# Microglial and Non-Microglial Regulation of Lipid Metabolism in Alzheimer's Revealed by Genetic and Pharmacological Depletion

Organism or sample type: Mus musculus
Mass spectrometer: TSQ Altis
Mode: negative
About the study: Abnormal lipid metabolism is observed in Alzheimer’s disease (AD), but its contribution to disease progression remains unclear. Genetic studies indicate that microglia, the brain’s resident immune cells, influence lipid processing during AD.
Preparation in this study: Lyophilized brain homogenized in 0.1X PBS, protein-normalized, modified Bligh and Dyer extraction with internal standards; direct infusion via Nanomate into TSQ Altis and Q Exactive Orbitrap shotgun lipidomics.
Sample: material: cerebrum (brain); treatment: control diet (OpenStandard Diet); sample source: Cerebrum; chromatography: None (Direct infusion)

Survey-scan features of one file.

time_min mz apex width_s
0.25 937.1 2.6e4 15
0.25 705.2 2.6e4 10
0.25 645.4 2.6e4 11
0.25 508.3 2.6e4 8
0.25 951.8 2.3e4 8
0.25 900.6 2.2e4 7
0.25 828.2 2.1e4 8
0.25 622.4 2.1e4 9
0.25 992.2 2.0e4 8
0.25 871.9 2.0e4 6
0.25 821.2 2.0e4 6
0.25 719.1 2.0e4 10
0.25 900.0 1.7e4 5
0.25 897.9 1.7e4 7
0.25 602.7 1.6e4 8
0.25 981.5 1.6e4 12
0.25 500.7 1.6e4 6
0.25 741.1 1.6e4 6
0.25 609.8 1.6e4 6
0.25 668.3 1.4e4 16
0.25 669.2 1.4e4 12
0.27 832.8 4.7e4 12
0.27 813.3 3.1e4 14
0.27 519.3 3.0e4 15
0.27 988.7 2.8e4 7
0.27 918.6 2.6e4 19
0.27 958.4 2.6e4 7
0.27 929.6 2.6e4 7
0.27 610.2 2.4e4 9
0.27 922.8 2.4e4 8
0.27 714.2 2.3e4 8
0.27 921.8 2.2e4 5
0.27 710.7 2.1e4 11
0.27 999.4 2.1e4 5
0.27 664.4 2.0e4 13
0.27 934.4 1.8e4 7
0.27 640.4 1.7e4 9
0.27 985.7 1.6e4 6
0.27 980.2 1.2e4 7
0.28 763.6 5.0e4 9
